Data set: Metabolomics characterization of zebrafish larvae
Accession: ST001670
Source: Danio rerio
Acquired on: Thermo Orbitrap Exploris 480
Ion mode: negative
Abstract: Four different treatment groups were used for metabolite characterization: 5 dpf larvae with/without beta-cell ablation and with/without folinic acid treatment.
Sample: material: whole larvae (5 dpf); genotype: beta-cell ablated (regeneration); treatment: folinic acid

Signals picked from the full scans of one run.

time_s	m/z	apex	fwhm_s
431	116.072	7.9e6	7
431	152.047	5.2e6	5
431	114.020	8.8e5	5
431	134.036	7.2e5	5
432	122.086	3.7e6	7
432	85.004	7.7e5	24
433	300.106	9.3e5	4
433	132.041	1.6e6	5
433	363.118	1.1e6	4
434	175.047	2.2e6	3
434	349.572	6.9e5	3
435	133.014	4.8e6	6
435	346.056	3.9e6	4
435	221.030	3.7e6	4
435	361.074	3.4e6	4
435	114.056	2.4e6	5
435	350.073	2.1e6	4
435	259.130	1.6e6	3
435	137.028	1.4e6	7
435	302.122	9.2e5	4
435	606.074	6.9e6	4
435	394.132	2.7e6	4
435	251.967	2.0e6	3
435	626.122	1.2e6	4
435	302.534	1.0e6	3
435	364.028	8.5e5	5
435	394.038	6.6e5	3
436	171.006	2.8e6	4
436	518.017	1.8e6	3
436	174.016	1.4e6	4
436	306.022	1.1e6	4
437	172.001	2.7e7	5
437	345.009	2.1e7	3
437	342.993	2.3e6	3
437	344.005	1.6e6	3
437	245.114	1.6e6	7
437	170.998	1.3e6	4
437	329.990	1.1e6	4
437	613.140	6.8e5	4
437	339.983	6.8e5	3
437	78.959	5.7e6	3
437	492.109	2.0e6	3
437	361.004	1.2e6	4
437	128.035	7.4e5	3
437	352.064	6.9e5	4
438	334.053	3.6e6	5
438	112.937	1.1e6	3
438	288.120	1.1e6	7
438	383.037	9.3e5	4
438	102.056	6.8e5	2
439	319.101	5.2e7	4
439	306.077	9.1e6	4
439	318.097	8.8e6	4
439	187.996	5.9e6	5
439	269.978	5.2e6	3
439	229.012	3.2e6	4
439	169.985	3.2e6	5
439	317.094	2.0e6	4
439	156.982	1.5e6	5
439	267.072	1.4e6	5
439	530.137	1.4e6	3
439	166.975	9.7e5	5
439	285.114	7.5e5	4
439	184.986	7.5e5	4
439	187.092	7.3e5	5
439	361.062	7.0e5	5
439	404.054	6.9e5	3
439	493.071	6.8e5	3
439	152.060	5.3e7	5
439	146.046	3.4e7	5
439	250.037	6.7e6	5
439	244.023	5.3e6	5
439	151.056	4.6e6	5
439	417.079	4.2e6	3
439	134.049	3.0e6	5
439	234.029	2.1e6	4
439	582.092	1.7e6	6
439	107.067	1.2e6	5
439	269.968	1.1e6	4
439	416.075	8.5e5	3
440	210.028	3.5e7	7
440	308.006	9.2e6	6
440	421.064	3.1e6	5
440	128.035	2.7e6	5
440	192.018	2.6e6	6
440	519.041	2.4e6	5
440	240.051	1.3e6	7
440	102.056	1.3e6	5
440	119.035	1.0e6	9
440	617.018	8.4e5	5
440	158.925	8.0e5	9
440	150.053	7.2e5	5
441	405.982	5.4e6	6
441	145.963	4.5e6	37
441	503.959	1.0e6	6
442	277.033	2.3e7	7
442	320.062	2.0e7	6
442	179.056	1.0e7	7
442	283.053	7.7e6	7
442	222.062	5.5e6	7
442	185.076	3.6e6	7
442	565.047	2.6e6	6
442	89.024	2.1e6	8
442	228.082	2.0e6	7
442	225.062	1.5e6	7
442	239.077	1.4e6	7
442	113.024	1.3e6	7
442	101.024	1.2e6	7
442	161.046	1.1e6	7
442	307.996	9.4e5	5
442	92.035	9.2e5	7
442	71.014	7.8e5	8
442	143.035	6.6e5	7
443	302.135	2.1e8	5
443	400.113	4.3e7	5
443	301.132	4.1e7	4
443	399.110	8.3e6	5
443	300.128	8.3e6	5
443	513.171	8.2e6	3
443	426.022	7.4e6	8
443	283.121	4.4e6	4
443	418.028	4.0e6	3
443	611.147	2.3e6	3
443	299.125	1.9e6	4
443	512.168	1.7e6	3
443	398.106	1.6e6	5
443	441.041	1.4e6	6
443	282.118	1.0e6	4
443	605.278	9.6e5	3
443	96.960	3.5e7	4
443	98.956	1.7e6	6
444	284.125	2.1e7	5
444	194.938	1.4e7	6
444	198.106	3.6e6	4
444	239.131	1.8e6	5
444	285.963	1.4e6	5
444	555.621	1.3e6	5
444	196.933	6.7e5	5
445	96.970	4.4e7	4
445	620.719	5.0e6	5
445	620.217	3.6e6	4
445	619.716	1.7e6	5
445	619.214	8.8e5	5
445	498.089	8.1e5	5
445	261.073	7.7e5	4
445	555.121	7.5e5	5
445	485.114	7.1e5	3
445	194.946	7.0e7	8
445	96.960	3.6e7	2
445	176.936	2.9e7	9
445	78.959	1.5e7	9
445	292.923	1.1e7	4
445	132.030	6.4e6	4
445	414.018	1.3e6	4
445	254.913	1.0e6	7
445	231.099	9.3e5	5
445	334.066	9.1e5	4
445	160.062	8.0e5	4
445	390.900	7.2e5	4
445	230.007	7.1e5	4
446	96.970	1.6e8	9
446	267.058	8.2e6	4
446	365.036	2.0e6	3
446	255.126	1.5e6	3
446	289.033	1.4e6	5
446	88.988	1.3e6	7
446	788.128	1.1e6	4
446	334.112	1.0e6	4
446	266.055	6.7e5	3
446	233.078	6.6e5	4
447	345.009	3.2e6	5
447	357.000	2.0e6	5
447	690.152	1.0e6	4
447	760.078	9.4e5	4
447	662.102	8.5e5	4
447	493.010	8.3e5	4
447	217.083	7.0e5	5
448	259.022	8.5e6	6
448	265.043	4.1e6	6
448	363.020	8.3e5	5
449	174.947	2.8e6	10
449	312.464	1.9e6	5
449	92.047	9.9e5	2
450	505.988	1.2e7	6
450	284.978	2.4e6	5
450	203.067	2.2e6	4
450	521.007	1.5e6	6
450	263.475	1.2e6	6
450	305.069	8.9e6	4
450	318.093	7.6e6	4
450	611.145	4.2e6	4
450	637.194	3.6e6	4
450	311.581	3.1e6	4
450	317.592	3.1e6	4
450	624.169	1.4e6	4
450	636.191	1.4e6	4
450	271.034	9.9e5	5
450	317.090	7.5e5	4
450	306.066	7.2e5	4
450	311.080	6.6e5	4
451	275.125	1.5e6	4
452	92.048	4.3e6	4
452	137.028	7.1e5	22
452	88.040	1.0e7	5
452	130.062	6.1e6	5
452	167.092	5.3e6	5
452	173.093	3.2e6	5
452	103.040	3.0e6	28
452	482.961	1.4e6	5
452	228.039	8.4e5	5
452	402.995	7.6e5	5
452	493.984	6.9e5	5
455	243.099	3.6e6	5
456	140.012	2.1e6	7
457	74.025	3.5e6	3
458	191.020	2.4e7	16
458	118.051	5.0e6	7
458	299.101	1.9e6	5
458	197.040	1.3e6	16
458	354.072	1.2e6	4
458	302.101	9.8e5	5
458	331.128	6.7e5	4
459	316.117	2.7e6	5
459	242.080	2.0e6	10
459	182.111	1.8e6	5
462	243.039	2.4e6	6
462	85.004	7.2e5	12
462	145.062	3.2e7	6
462	214.049	4.2e6	5
462	152.073	3.0e6	6
462	127.051	2.0e6	6
462	425.081	1.2e6	5
462	328.128	8.0e5	5
462	168.043	7.9e5	10
464	225.065	7.3e5	9
467	104.035	6.1e6	6
467	174.088	7.3e5	6
468	131.046	1.6e6	7
471	103.040	2.6e6	29
471	732.305	1.8e6	6
471	731.803	1.2e6	6
474	815.839	2.6e6	6
474	815.337	1.3e6	6
475	814.836	6.7e5	6
478	179.056	6.7e5	6
478	899.876	1.0e6	6
480	155.002	1.0e6	93
482	260.125	8.6e5	6
487	154.062	3.0e6	37
493	221.060	3.2e6	6
493	245.097	1.7e6	7
494	198.106	3.4e6	6
499	141.017	8.7e5	19
501	103.040	2.1e6	39
511	96.970	1.3e6	11
511	141.017	1.2e6	18
524	141.017	1.0e6	6
531	141.017	1.3e6	8
531	96.970	9.5e5	14
536	141.017	1.2e6	15
541	103.040	2.1e6	9
542	142.975	1.9e6	3
547	128.960	8.4e5	13
547	352.945	2.8e7	3
547	450.922	1.7e7	3
547	142.975	1.2e7	5
547	550.898	2.6e6	4
547	534.883	2.6e6	3
547	240.952	2.0e6	3
547	340.927	1.3e6	3
547	433.907	1.3e6	4
547	255.971	8.8e5	3
547	324.914	7.9e5	3
547	156.997	7.7e5	4
547	310.935	7.5e5	3
547	408.911	7.0e5	4
548	145.963	3.2e6	39
553	156.991	1.1e8	3
553	142.975	1.2e7	5
553	139.976	5.9e6	3
553	141.017	1.2e6	3
553	143.970	1.1e6	8
553	144.973	8.9e5	5
553	352.945	3.1e7	3
553	450.922	2.0e7	3
553	254.968	1.2e7	3
553	548.899	9.6e6	3
553	338.929	6.0e6	4
553	646.876	5.0e6	3
553	436.906	4.9e6	3
553	335.930	2.8e6	3
553	534.883	2.5e6	3
553	744.853	2.1e6	3
553	632.860	1.6e6	3
553	433.906	1.4e6	3
553	103.040	1.3e6	9
553	408.911	1.1e6	5
553	536.882	1.0e6	3
553	842.830	9.2e5	3
553	531.884	8.5e5	3
553	310.934	8.2e5	6
553	336.971	8.1e5	3
553	434.948	7.6e5	3
553	730.838	7.4e5	3
553	506.888	7.1e5	5
563	103.040	1.2e6	9
565	238.994	1.3e6	8
565	336.971	1.0e6	5
567	103.040	1.1e6	3
569	141.017	2.9e7	5
569	127.001	6.0e6	6
569	124.002	5.9e6	5
569	305.023	9.6e6	3
569	223.020	8.5e6	4
569	291.008	2.8e6	3
569	320.997	2.3e6	6
569	373.010	2.1e6	3
569	403.000	2.0e6	4
569	209.004	1.7e6	4
569	485.003	1.0e6	4
569	388.985	7.8e5	6
570	387.026	5.7e6	3
570	469.029	2.2e6	3
570	455.013	1.2e6	3
570	551.032	8.5e5	3
573	141.017	2.2e7	8
573	124.002	4.3e6	6
582	145.963	2.2e6	7
583	103.040	1.6e6	23
587	145.963	2.3e6	8
598	103.040	1.4e6	5
598	141.017	1.1e6	5
602	103.040	1.7e6	11
619	103.040	1.7e6	5
626	145.963	3.2e6	42
626	103.040	1.5e6	11
634	145.098	1.3e6	2
635	156.991	1.2e6	25
635	96.970	8.0e5	5
636	141.017	2.0e6	5
636	203.056	1.5e6	31
636	145.098	3.2e6	3
636	154.062	1.3e6	21
637	153.112	2.3e6	11
646	173.104	1.8e6	12
646	195.051	1.1e6	47
647	155.002	1.8e6	103
648	145.963	2.9e6	6
649	141.017	1.7e6	17
649	96.970	7.0e5	8
653	96.970	6.8e5	3
656	172.958	9.7e5	92
657	103.040	3.4e6	32
661	145.963	3.0e6	11
661	96.970	6.8e5	8
667	145.963	2.9e6	9
672	141.017	1.5e6	20
674	145.963	3.2e6	12
686	145.963	3.3e6	12
686	119.035	8.1e5	66
698	141.017	1.6e6	18
701	145.963	3.2e6	6
706	119.035	8.1e5	9
708	141.017	1.6e6	13
713	145.963	3.1e6	4
713	119.035	7.9e5	7
717	145.963	3.1e6	3
720	141.017	1.6e6	8
720	119.035	7.8e5	13
721	194.906	1.3e6	82
727	141.017	1.8e6	5
728	145.963	3.2e6	13
729	103.040	4.2e6	72
732	141.017	1.9e6	7
738	103.040	4.0e6	44
738	141.017	1.8e6	15
739	155.002	1.1e6	18
740	145.963	3.4e6	30
756	141.017	1.6e6	6
756	119.035	8.2e5	30
763	217.003	1.9e6	56
763	141.017	1.6e6	6
767	145.963	3.4e6	7
770	141.017	1.7e6	14
774	155.002	1.2e6	26
774	201.026	2.1e6	25
776	119.035	7.6e5	5
779	194.906	1.2e6	22
779	119.035	8.0e5	5
789	145.963	3.2e6	26
806	145.963	3.1e6	18
820	145.963	2.4e6	5
825	145.963	2.3e6	5
828	145.963	2.1e6	4
836	145.963	2.5e6	15
879	145.963	2.3e6	29
891	145.963	2.7e6	7
901	145.963	2.8e6	20
917	145.963	2.5e6	8
926	145.963	2.7e6	10
942	145.963	2.9e6	24
956	145.963	2.7e6	4
961	145.963	3.4e6	9
988	145.963	2.9e6	15
996	145.963	3.7e6	7
1007	145.963	3.1e6	11
1016	145.963	3.2e6	10
